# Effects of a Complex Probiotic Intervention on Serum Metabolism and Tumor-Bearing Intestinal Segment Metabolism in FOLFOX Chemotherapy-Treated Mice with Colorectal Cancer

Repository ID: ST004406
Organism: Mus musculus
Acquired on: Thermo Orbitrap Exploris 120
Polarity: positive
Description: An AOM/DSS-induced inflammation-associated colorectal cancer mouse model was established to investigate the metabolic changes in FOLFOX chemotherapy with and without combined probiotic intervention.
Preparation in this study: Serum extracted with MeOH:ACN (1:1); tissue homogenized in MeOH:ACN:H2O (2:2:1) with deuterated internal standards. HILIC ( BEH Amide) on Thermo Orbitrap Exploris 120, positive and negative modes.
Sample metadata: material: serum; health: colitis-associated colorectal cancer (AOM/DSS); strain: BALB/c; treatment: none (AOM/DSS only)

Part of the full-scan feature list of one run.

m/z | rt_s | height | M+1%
594.539 | 173 | 3.2e5 | -
898.087 | 173 | 3.2e5 | 63
895.084 | 173 | 3.2e5 | 89
768.623 | 173 | 3.2e5 | -
218.092 | 173 | 3.1e5 | -
762.082 | 173 | 2.9e5 | 57
168.077 | 173 | 2.9e5 | -
700.574 | 173 | 2.8e5 | 45
835.583 | 173 | 2.8e5 | 68
400.029 | 173 | 2.7e5 | -
638.068 | 173 | 2.7e5 | -
824.590 | 173 | 2.5e5 | 57
960.596 | 173 | 2.4e5 | 60
887.097 | 173 | 2.3e5 | 61
958.587 | 173 | 2.2e5 | -
843.569 | 173 | 2.1e5 | 60
648.562 | 173 | 1.9e5 | -
586.056 | 173 | 1.8e5 | -
906.076 | 173 | 1.7e5 | 83
1022.096 | 173 | 1.6e5 | -
777.069 | 173 | 1.6e5 | -
968.584 | 173 | 1.6e5 | 68
237.087 | 173 | 1.5e5 | -
950.600 | 173 | 1.5e5 | -
949.606 | 173 | 1.4e5 | -
1039.079 | 173 | 1.3e5 | -
183.113 | 173 | 1.3e5 | -
306.994 | 173 | 1.2e5 | -
657.546 | 173 | 1.1e5 | -
938.422 | 173 | 1.0e5 | -
89.035 | 174 | 1.5e6 | -
143.118 | 174 | 9.2e5 | -
274.165 | 174 | 4.2e5 | -
255.134 | 174 | 2.9e5 | -
227.103 | 174 | 2.8e5 | -
237.123 | 174 | 2.7e5 | -
126.091 | 174 | 2.5e5 | -
957.592 | 174 | 2.2e5 | -
249.098 | 174 | 2.1e5 | -
190.082 | 174 | 1.9e5 | -
145.097 | 174 | 1.5e5 | -
170.092 | 174 | 1.4e5 | -
136.062 | 174 | 1.4e5 | -
1031.091 | 174 | 1.2e5 | -
122.044 | 174 | 7.9e4 | -
309.166 | 174 | 7.9e4 | -
147.113 | 174 | 2.7e6 | -
171.076 | 174 | 8.8e5 | -
160.097 | 174 | 8.7e5 | -
133.097 | 174 | 6.3e5 | -
168.044 | 174 | 6.3e5 | -
707.562 | 174 | 5.2e5 | 64
84.081 | 174 | 4.3e5 | -
101.071 | 174 | 4.0e5 | -
152.071 | 174 | 3.8e5 | -
637.069 | 174 | 3.3e5 | -
162.076 | 174 | 3.2e5 | -
168.066 | 174 | 3.2e5 | -
352.129 | 174 | 2.8e5 | -
645.556 | 174 | 2.3e5 | 56
266.054 | 174 | 2.0e5 | -
236.103 | 174 | 1.9e5 | -
84.044 | 174 | 1.8e5 | -
708.063 | 174 | 1.5e5 | -
129.102 | 174 | 1.4e5 | -
1013.108 | 174 | 1.2e5 | -
1020.595 | 174 | 1.1e5 | 200
279.134 | 174 | 1.1e5 | -
121.051 | 174 | 9.5e4 | -
395.526 | 175 | 2.5e6 | -
270.010 | 175 | 1.5e6 | -
383.116 | 175 | 1.1e6 | 12
582.547 | 175 | 1.1e6 | 44
457.532 | 175 | 9.0e5 | 33
106.086 | 175 | 8.8e5 | -
180.087 | 175 | 7.0e5 | -
396.524 | 175 | 6.8e5 | -
645.055 | 175 | 6.7e5 | 57
332.517 | 175 | 6.4e5 | -
520.039 | 175 | 6.1e5 | 44
574.558 | 175 | 5.4e5 | 45
160.037 | 175 | 5.4e5 | -
198.097 | 175 | 5.3e5 | -
664.031 | 175 | 4.6e5 | -
789.047 | 175 | 4.6e5 | 31
244.108 | 175 | 3.7e5 | -
914.061 | 175 | 3.4e5 | 37
583.048 | 175 | 3.2e5 | -
250.080 | 175 | 3.1e5 | -
575.557 | 175 | 3.1e5 | -
99.092 | 175 | 3.1e5 | -
176.011 | 175 | 1.8e5 | -
354.145 | 175 | 1.8e5 | -
244.079 | 175 | 1.8e5 | -
144.066 | 175 | 1.5e5 | -
386.146 | 175 | 1.4e5 | -
314.033 | 175 | 1.3e5 | -
174.112 | 175 | 1.1e5 | -
178.072 | 175 | 8.3e4 | -
469.047 | 176 | 1.5e6 | 14
398.021 | 176 | 1.5e6 | 23
344.032 | 176 | 1.5e6 | -
390.106 | 176 | 1.2e6 | -
328.055 | 176 | 1.0e6 | -
279.039 | 176 | 8.6e5 | 10
524.096 | 176 | 7.1e5 | -
453.069 | 176 | 5.8e5 | -
263.061 | 176 | 5.0e5 | -
276.101 | 176 | 4.8e5 | -
153.088 | 176 | 4.2e5 | -
288.983 | 176 | 4.1e5 | -
282.013 | 176 | 3.3e5 | -
202.108 | 176 | 2.6e5 | -
330.010 | 176 | 2.0e5 | -
273.006 | 176 | 1.9e5 | -
140.068 | 176 | 1.7e5 | -
459.102 | 176 | 1.4e5 | -
158.996 | 176 | 1.1e5 | -
161.128 | 176 | 9.9e4 | -
266.173 | 176 | 8.3e4 | -
72.081 | 176 | 3.1e6 | -
406.079 | 176 | 1.2e6 | -
243.095 | 176 | 8.0e5 | -
263.074 | 176 | 6.1e5 | -
74.024 | 176 | 5.3e5 | -
302.085 | 176 | 2.9e5 | -
595.126 | 176 | 1.9e5 | -
288.087 | 176 | 1.5e5 | -
307.026 | 176 | 1.5e5 | -
286.090 | 176 | 1.4e5 | -
188.103 | 176 | 1.3e5 | -
92.017 | 176 | 1.2e5 | -
330.098 | 176 | 1.0e5 | -
126.055 | 176 | 9.5e4 | -
120.048 | 177 | 1.3e6 | -
359.124 | 177 | 5.3e5 | 15
453.285 | 177 | 3.4e5 | -
180.049 | 177 | 2.0e5 | -
189.160 | 177 | 2.0e5 | -
363.090 | 177 | 1.8e5 | -
128.071 | 177 | 1.6e5 | -
349.073 | 177 | 1.5e5 | -
379.064 | 177 | 1.5e5 | -
279.048 | 177 | 1.4e5 | -
303.087 | 177 | 1.0e5 | -
292.127 | 177 | 8.7e4 | -
86.060 | 177 | 6.9e4 | -
216.134 | 177 | 6.9e4 | -
179.118 | 177 | 6.7e4 | -
262.165 | 178 | 7.1e5 | -
169.058 | 178 | 6.3e5 | -
102.037 | 178 | 5.6e5 | -
127.098 | 178 | 5.5e5 | -
130.097 | 178 | 4.7e5 | -
146.081 | 178 | 3.4e5 | -
129.066 | 178 | 3.4e5 | -
184.090 | 178 | 3.2e5 | -
269.111 | 178 | 3.1e5 | -
318.059 | 178 | 2.8e5 | 18
241.080 | 178 | 2.0e5 | -
232.118 | 178 | 1.9e5 | -
130.050 | 178 | 1.8e5 | -
169.986 | 178 | 1.6e5 | -
142.086 | 178 | 1.5e5 | -
185.960 | 178 | 1.3e5 | -
183.085 | 178 | 1.2e5 | -
184.045 | 178 | 9.9e4 | -
186.112 | 178 | 6.9e4 | -
171.113 | 178 | 6.7e4 | -
116.082 | 178 | 6.3e4 | -
162.113 | 179 | 1.6e6 | -
216.054 | 179 | 3.2e5 | -
234.027 | 179 | 3.0e5 | -
200.023 | 179 | 2.6e5 | -
196.023 | 179 | 2.4e5 | -
200.077 | 179 | 2.1e5 | -
126.990 | 179 | 1.3e5 | -
309.138 | 179 | 1.3e5 | -
497.319 | 179 | 1.2e5 | -
257.081 | 179 | 1.2e5 | -
236.022 | 179 | 1.1e5 | -
346.072 | 179 | 1.1e5 | -
141.005 | 179 | 9.7e4 | -
180.979 | 179 | 9.6e4 | -
172.097 | 179 | 9.0e4 | -
73.078 | 179 | 8.7e4 | -
570.458 | 179 | 8.3e4 | -
158.165 | 179 | 8.3e4 | -
182.032 | 179 | 7.9e4 | -
80.050 | 179 | 7.9e4 | -
332.134 | 179 | 7.9e4 | -
228.196 | 179 | 7.6e4 | -
203.150 | 179 | 7.6e4 | -
760.583 | 179 | 6.8e4 | -
288.253 | 179 | 6.2e4 | -
293.063 | 179 | 2.1e6 | -
144.102 | 179 | 1.3e6 | -
188.128 | 179 | 1.0e6 | -
375.098 | 179 | 7.9e5 | 15
446.136 | 179 | 4.0e5 | -
199.059 | 179 | 2.8e5 | -
402.098 | 179 | 2.8e5 | -
200.068 | 179 | 2.7e5 | -
380.256 | 179 | 2.6e5 | -
304.061 | 179 | 1.7e5 | -
394.102 | 179 | 1.4e5 | -
197.140 | 179 | 1.1e5 | -
356.147 | 179 | 1.1e5 | -
166.051 | 179 | 1.0e5 | -
116.986 | 179 | 9.8e4 | -
331.061 | 179 | 8.4e4 | -
318.191 | 180 | 1.7e6 | -
315.093 | 180 | 1.6e6 | -
241.155 | 180 | 1.1e6 | -
180.102 | 180 | 2.4e5 | -
121.105 | 180 | 1.5e5 | -
281.090 | 180 | 1.1e5 | -
116.107 | 180 | 8.4e4 | -
182.081 | 181 | 1.2e6 | -
156.042 | 181 | 1.1e6 | -
267.110 | 181 | 1.0e6 | -
85.029 | 181 | 4.4e5 | -
201.934 | 181 | 3.5e5 | -
205.121 | 181 | 3.0e5 | -
196.952 | 181 | 2.7e5 | -
145.050 | 181 | 2.6e5 | -
259.958 | 181 | 9.3e4 | -
334.864 | 181 | 7.7e4 | -
218.943 | 181 | 1.0e6 | -
294.929 | 181 | 1.0e6 | -
279.110 | 181 | 9.4e5 | -
291.975 | 181 | 8.2e5 | -
278.952 | 181 | 6.3e5 | 14
257.993 | 181 | 4.6e5 | -
347.941 | 181 | 4.1e5 | -
225.970 | 181 | 3.9e5 | -
429.887 | 181 | 3.3e5 | -
527.865 | 181 | 2.5e5 | -
226.105 | 181 | 2.5e5 | -
293.973 | 181 | 2.2e5 | -
249.964 | 181 | 2.2e5 | -
411.877 | 181 | 2.0e5 | -
313.900 | 181 | 1.9e5 | -
295.949 | 181 | 1.9e5 | -
296.927 | 181 | 1.9e5 | -
312.902 | 181 | 1.9e5 | -
208.013 | 181 | 1.8e5 | -
178.951 | 181 | 1.6e5 | -
195.881 | 181 | 1.3e5 | -
314.845 | 181 | 1.1e5 | -
409.183 | 181 | 1.1e5 | -
432.841 | 181 | 1.0e5 | -
114.893 | 181 | 8.5e4 | -
812.595 | 181 | 7.8e4 | -
547.360 | 181 | 6.8e4 | -
626.825 | 182 | 3.1e6 | -
397.114 | 182 | 2.5e6 | 18
96.928 | 182 | 2.2e6 | -
568.783 | 182 | 2.1e6 | -
666.760 | 182 | 2.0e6 | -
440.031 | 182 | 1.9e6 | -
486.838 | 182 | 1.5e6 | -
330.819 | 182 | 1.4e6 | -
428.796 | 182 | 1.3e6 | -
316.920 | 182 | 1.2e6 | -
389.952 | 182 | 1.2e6 | -
192.906 | 182 | 1.2e6 | -
495.091 | 182 | 1.1e6 | -
412.764 | 182 | 1.1e6 | -
392.906 | 182 | 1.0e6 | 12
570.783 | 182 | 9.1e5 | -
628.802 | 182 | 8.3e5 | 24
584.815 | 182 | 8.0e5 | -
336.890 | 182 | 7.9e5 | -
180.871 | 182 | 7.7e5 | -
376.929 | 182 | 6.7e5 | 22
766.720 | 182 | 6.7e5 | -
488.836 | 182 | 6.6e5 | -
414.897 | 182 | 6.5e5 | -
472.785 | 182 | 6.5e5 | -
668.737 | 182 | 6.1e5 | -
608.718 | 182 | 6.1e5 | -
526.772 | 182 | 5.8e5 | -
139.915 | 182 | 5.7e5 | -
166.951 | 182 | 5.7e5 | -
630.783 | 182 | 5.0e5 | -
512.874 | 182 | 4.9e5 | -
414.763 | 182 | 4.9e5 | -
768.701 | 182 | 4.7e5 | -
238.913 | 182 | 4.4e5 | -
274.852 | 182 | 4.4e5 | -
487.930 | 182 | 4.3e5 | -
570.760 | 182 | 4.1e5 | -
490.883 | 182 | 3.9e5 | -
624.750 | 182 | 3.8e5 | -
530.825 | 182 | 3.8e5 | 40
706.695 | 182 | 3.7e5 | -
391.950 | 182 | 3.5e5 | -
140.936 | 182 | 3.5e5 | -
318.918 | 182 | 3.2e5 | -
454.832 | 182 | 3.1e5 | -
632.762 | 182 | 2.9e5 | -
429.085 | 182 | 2.9e5 | -
552.809 | 182 | 2.9e5 | -
474.803 | 182 | 2.9e5 | -
474.784 | 182 | 2.9e5 | -
274.909 | 182 | 2.7e5 | -
808.637 | 182 | 2.7e5 | -
237.892 | 182 | 2.5e5 | -
434.867 | 182 | 2.4e5 | -
256.982 | 182 | 2.4e5 | -
318.878 | 182 | 2.4e5 | -
650.787 | 182 | 2.4e5 | -
194.905 | 182 | 2.1e5 | -
588.861 | 182 | 2.0e5 | -
474.906 | 182 | 2.0e5 | -
474.764 | 182 | 2.0e5 | -
182.058 | 182 | 2.0e5 | -
566.707 | 182 | 1.9e5 | -
770.680 | 182 | 1.9e5 | -
416.895 | 182 | 1.8e5 | -
422.059 | 182 | 1.7e5 | -
473.782 | 182 | 1.7e5 | -
324.082 | 182 | 1.7e5 | -
335.869 | 182 | 1.5e5 | -
512.719 | 182 | 1.5e5 | -
334.873 | 182 | 1.5e5 | -
165.930 | 182 | 1.4e5 | -
276.850 | 182 | 1.4e5 | -
456.830 | 182 | 1.3e5 | -
532.804 | 182 | 1.3e5 | -
574.719 | 182 | 1.1e5 | -
410.879 | 182 | 9.5e4 | -
375.804 | 182 | 8.9e4 | -
289.959 | 183 | 2.7e6 | -
485.913 | 183 | 2.0e6 | -
493.075 | 183 | 1.9e6 | -
583.890 | 183 | 1.9e6 | -
427.871 | 183 | 1.3e6 | -
345.926 | 183 | 1.2e6 | -
205.998 | 183 | 1.2e6 | -
130.086 | 183 | 1.1e6 | -
681.867 | 183 | 1.1e6 | -
525.849 | 183 | 9.9e5 | -
247.949 | 183 | 6.8e5 | -
487.912 | 183 | 6.4e5 | -
300.121 | 183 | 5.4e5 | -
291.958 | 183 | 5.1e5 | -
401.952 | 183 | 4.9e5 | -
510.741 | 183 | 4.8e5 | -
429.870 | 183 | 4.6e5 | -
623.825 | 183 | 4.1e5 | -
347.924 | 183 | 3.2e5 | -
371.962 | 183 | 3.1e5 | -
443.903 | 183 | 3.0e5 | -
356.855 | 183 | 2.7e5 | -
670.719 | 183 | 2.6e5 | -
483.838 | 183 | 2.5e5 | -
388.861 | 183 | 2.3e5 | -
112.896 | 183 | 2.3e5 | -
374.809 | 183 | 2.2e5 | -
512.741 | 183 | 2.2e5 | -
376.825 | 183 | 2.0e5 | -
527.826 | 183 | 1.8e5 | -
572.739 | 183 | 1.6e5 | -
220.941 | 183 | 1.5e5 | -
116.065 | 183 | 1.4e5 | -
634.741 | 183 | 1.3e5 | -
672.698 | 183 | 1.2e5 | -
468.731 | 183 | 1.2e5 | -
122.924 | 183 | 1.2e5 | -
293.858 | 183 | 1.1e5 | -
429.850 | 183 | 1.1e5 | -
77.927 | 183 | 1.0e5 | -
591.387 | 183 | 9.4e4 | -
178.863 | 183 | 9.3e4 | -
431.770 | 183 | 8.9e4 | -
796.526 | 183 | 8.7e4 | -
552.675 | 183 | 8.4e4 | -
561.376 | 183 | 8.4e4 | -
141.913 | 183 | 7.9e4 | -
605.403 | 183 | 7.8e4 | -
84.911 | 183 | 9.5e5 | -
345.001 | 183 | 8.0e5 | -
385.861 | 183 | 3.8e5 | -
86.909 | 183 | 3.7e5 | -
347.017 | 183 | 3.3e5 | -
350.896 | 183 | 2.6e5 | -
467.807 | 183 | 2.1e5 | -
329.894 | 183 | 1.9e5 | -
140.047 | 183 | 1.7e5 | -
550.676 | 183 | 1.5e5 | -
249.947 | 183 | 1.5e5 | -
400.968 | 183 | 1.4e5 | -
396.790 | 183 | 1.3e5 | -
376.788 | 183 | 1.3e5 | -
365.157 | 183 | 1.1e5 | -
318.783 | 183 | 1.0e5 | -
273.985 | 183 | 1.0e5 | -
469.805 | 183 | 9.4e4 | -
